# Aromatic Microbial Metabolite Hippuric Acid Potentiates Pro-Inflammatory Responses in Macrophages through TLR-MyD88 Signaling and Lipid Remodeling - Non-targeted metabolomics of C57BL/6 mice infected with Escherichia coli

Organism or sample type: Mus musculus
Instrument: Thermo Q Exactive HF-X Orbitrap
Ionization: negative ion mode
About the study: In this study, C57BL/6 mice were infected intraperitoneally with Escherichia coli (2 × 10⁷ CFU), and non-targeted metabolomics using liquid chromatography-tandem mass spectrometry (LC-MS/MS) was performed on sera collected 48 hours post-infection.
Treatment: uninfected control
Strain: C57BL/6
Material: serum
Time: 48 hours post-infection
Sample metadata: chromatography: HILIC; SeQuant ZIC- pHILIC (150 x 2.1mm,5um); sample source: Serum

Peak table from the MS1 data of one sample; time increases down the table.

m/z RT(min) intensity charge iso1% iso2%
135.0267 7.61 2.9e5 - - -
87.9726 7.61 2.6e5 - - -
136.0331 7.63 2.2e6 - - -
239.0037 7.63 2.0e6 1 5 -
277.0865 7.63 7.8e5 - - -
316.9809 7.63 4.9e5 - - -
137.0340 7.63 4.7e5 - - -
279.0530 7.63 3.5e5 - - -
161.0568 7.63 2.6e5 - - -
129.0193 7.64 2.6e6 - - -
168.0778 7.64 2.4e6 1 8 -
238.0074 7.64 4.9e5 - - -
232.0514 7.64 3.2e5 - - -
204.0545 7.64 2.8e5 - - -
145.0618 7.64 2.7e5 - - -
282.0336 7.64 2.4e5 - - -
205.1311 7.66 2.4e6 1 6 28
152.1199 7.66 1.7e6 - - -
187.1088 7.66 1.7e6 1 6 -
211.0014 7.66 1.3e6 - - -
283.0300 7.66 7.7e5 - - -
141.0669 7.66 4.8e5 - - -
134.8647 7.66 4.6e5 - - -
234.0483 7.66 3.8e5 - - -
319.0067 7.66 3.4e5 - - -
253.0193 7.66 2.6e5 - - -
179.0561 7.68 4.4e6 1 5 -
149.0455 7.68 3.9e6 1 4 -
93.0345 7.68 3.2e6 - - -
160.8420 7.68 3.1e6 - - -
202.9978 7.68 3.0e6 - - -
162.8391 7.68 2.9e6 - - -
197.8079 7.68 2.9e6 - - -
89.0244 7.68 2.8e6 - - -
195.8108 7.68 1.9e6 - - -
91.0221 7.68 1.5e6 - - -
199.8050 7.68 1.4e6 - - -
132.8678 7.68 9.4e5 - - -
164.8362 7.68 8.9e5 - - -
204.9947 7.68 7.7e5 - - -
359.0986 7.68 4.0e5 - - -
246.9473 7.68 2.8e5 - - -
285.0617 7.68 2.7e5 - - -
248.9453 7.68 2.7e5 - - -
129.0193 7.70 3.2e6 - - -
191.0198 7.70 3.1e6 - - -
168.0180 7.70 2.8e6 - - -
222.0983 7.70 2.3e6 - - -
208.9859 7.70 2.2e6 - - -
84.0091 7.70 1.9e6 1 6 -
87.0088 7.70 1.3e6 - - -
124.0151 7.70 1.1e6 - - -
111.0087 7.70 9.0e5 - - -
323.0792 7.70 5.6e5 - - -
303.0583 7.70 4.4e5 - - -
224.9798 7.70 3.3e5 - - -
173.0819 7.70 3.2e5 - - -
364.1031 7.70 3.0e5 - - -
367.1054 7.70 2.6e5 - - -
134.8946 7.72 4.0e6 - - -
146.0822 7.72 3.0e6 - - -
136.8916 7.72 1.2e6 - - -
76.9700 7.72 9.3e5 - - -
112.9880 7.72 7.1e5 - - -
125.0008 7.72 3.1e5 - - -
157.1233 7.74 2.0e6 - - -
167.0255 7.74 1.5e6 - - -
180.0665 7.74 1.3e6 - - -
357.0316 7.74 9.8e5 - - -
167.0285 7.74 3.6e5 - - -
190.0510 7.74 3.3e5 - - -
169.8337 7.74 2.7e5 - - -
167.8364 7.74 2.4e5 - - -
124.0152 7.76 1.1e6 - - -
167.0157 7.76 6.7e5 - - -
245.1143 7.76 6.6e5 1 12 -
167.0272 7.76 4.5e5 - - -
167.0331 7.76 3.6e5 - - -
328.1263 7.76 3.0e5 - - -
83.7642 7.76 2.6e5 - - -
231.1549 7.78 2.5e6 1 7 -
91.0221 7.78 2.1e6 - - -
143.1077 7.78 2.0e6 - - -
336.0469 7.78 1.1e6 1 34 -
167.0035 7.78 4.0e5 - - -
167.0391 7.78 3.6e5 - - -
83.7633 7.78 3.6e5 - - -
189.0032 7.78 3.2e5 - - -
130.0509 7.78 3.1e5 - - -
178.1085 7.78 2.7e5 - - -
93.0346 7.79 4.1e6 - - -
101.0244 7.79 2.2e6 1 3 -
116.0717 7.79 1.2e6 - - -
160.0980 7.79 7.6e5 - - -
377.0589 7.79 5.6e5 - - -
166.0134 7.79 3.0e5 - - -
359.0483 7.81 1.3e6 1 13 -
87.0451 7.81 1.0e6 - - -
166.9943 7.81 4.9e5 - - -
219.1755 7.83 4.4e6 - - -
